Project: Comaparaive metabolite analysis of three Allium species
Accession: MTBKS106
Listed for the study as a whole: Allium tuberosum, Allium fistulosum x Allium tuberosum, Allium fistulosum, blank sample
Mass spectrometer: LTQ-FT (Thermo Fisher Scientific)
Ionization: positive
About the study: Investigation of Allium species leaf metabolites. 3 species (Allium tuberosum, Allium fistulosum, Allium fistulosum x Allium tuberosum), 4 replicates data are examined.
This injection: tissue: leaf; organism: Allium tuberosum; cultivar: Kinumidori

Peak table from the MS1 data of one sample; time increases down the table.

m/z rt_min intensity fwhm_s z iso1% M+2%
818.915 39.16 2.2e4 25 - - -
235.176 39.16 2.1e4 18 - - -
224.012 39.19 5.8e4 22 - - -
537.150 39.22 6.1e4 132 - - -
540.940 39.22 1.9e4 18 - - -
142.097 39.22 1.7e4 11 - - -
962.796 39.22 1.6e4 38 - - -
316.087 39.22 1.4e4 19 - - -
512.273 39.25 1.5e4 27 - - -
315.089 39.31 3.9e4 52 - - -
224.012 39.37 6.1e4 22 - - -
610.294 39.37 3.9e4 26 - - -
142.098 39.37 2.0e4 11 - - -
1495.665 39.37 1.6e4 13 - - -
539.628 39.40 1.9e4 28 - - -
539.619 39.46 2.3e4 101 - - -
378.039 39.50 4.2e4 21 - - -
539.606 39.50 2.1e4 27 - - -
810.377 39.53 3.8e4 33 - - -
249.206 39.53 3.7e4 13 - - -
818.413 39.53 1.9e4 33 - - -
215.848 39.59 1.7e4 13 - - -
617.420 39.62 2.5e4 15 - - -
142.097 39.66 1.5e4 15 - - -
599.410 39.69 7.0e4 30 1 32 -
784.587 39.69 1.8e4 41 - - -
599.398 39.69 1.7e4 27 - - -
224.012 39.72 5.2e4 8 - - -
478.293 39.75 6.5e4 11 - - -
315.089 39.75 3.9e4 42 - - -
541.282 39.75 3.9e4 39 - - -
465.127 39.75 3.7e4 73 - - -
249.206 39.75 3.5e4 97 - - -
540.605 39.75 1.9e4 19 - - -
512.273 39.75 1.7e4 31 - - -
391.284 39.75 1.5e4 57 - - -
539.604 39.78 1.9e4 11 - - -
612.290 39.78 1.6e4 19 - - -
224.012 39.82 6.4e4 8 - - -
142.098 39.82 2.1e4 23 - - -
317.090 39.85 9.4e4 65 - - -
810.937 39.88 4.4e4 196 - - -
359.743 39.88 1.8e4 36 - - -
810.382 39.95 4.0e4 196 2 79 -
269.809 39.95 1.4e4 12 - - -
628.208 39.95 1.4e4 15 - - -
309.998 39.97 3.4e4 130 - - -
1057.093 39.97 1.9e4 13 - - -
613.166 39.97 1.7e4 40 - - -
381.036 40.00 4.3e4 124 - - -
655.391 40.04 6.1e4 9 - - -
376.032 40.04 3.3e4 138 - - -
811.374 40.04 1.5e4 61 - - -
641.271 40.04 1.5e4 11 - - -
489.037 40.07 2.2e4 180 - - -
224.012 40.10 5.9e4 32 - - -
464.130 40.10 4.8e4 145 - - -
358.332 40.10 3.1e4 8 - - -
463.138 40.10 2.0e4 44 - - -
378.039 40.13 3.8e4 12 - - -
297.082 40.13 3.3e4 111 - - -
391.285 40.13 1.8e4 30 - - -
1103.324 40.17 9.0e4 23 - - -
1129.782 40.17 3.1e4 21 - - -
904.227 40.17 3.0e4 13 - - -
537.142 40.17 1.9e4 34 - - -
415.018 40.17 1.7e4 26 - - -
1102.572 40.20 1.1e5 23 2 126 -
1469.428 40.20 5.1e4 23 3 242 -
315.089 40.20 4.4e4 31 - - -
903.826 40.20 3.4e4 15 - - -
1115.800 40.20 3.1e4 21 2 188 -
1102.538 40.20 2.9e4 23 2 94 -
1470.158 40.20 2.8e4 21 - - -
1129.532 40.20 2.4e4 25 2 94 -
1116.051 40.24 5.3e4 25 2 108 -
224.012 40.24 5.1e4 11 - - -
1102.321 40.24 4.4e4 27 - - -
904.027 40.24 3.3e4 19 - - -
1102.789 40.24 3.2e4 27 - - -
1487.400 40.24 2.7e4 23 3 171 -
389.102 40.24 2.4e4 27 - - -
1489.069 40.24 1.9e4 19 - - -
512.273 40.24 1.6e4 40 - - -
556.173 40.27 1.7e4 20 - - -
1470.828 40.27 1.6e4 14 - - -
1488.006 40.27 1.5e4 15 - - -
1469.361 40.27 1.4e4 15 3 253 -
1116.802 40.31 3.6e4 25 - - -
1117.052 40.31 2.3e4 13 - - -
266.233 40.31 2.0e4 17 - - -
390.112 40.34 9.4e4 229 - - -
615.405 40.34 5.3e4 25 1 37 -
359.745 40.38 2.5e4 38 - - -
609.311 40.38 2.3e4 54 - - -
818.413 40.38 1.8e4 10 - - -
308.001 40.41 3.4e4 127 - - -
376.031 40.41 2.7e4 16 - - -
578.312 40.41 2.2e4 38 - - -
1343.086 40.41 1.8e4 10 3 272 -
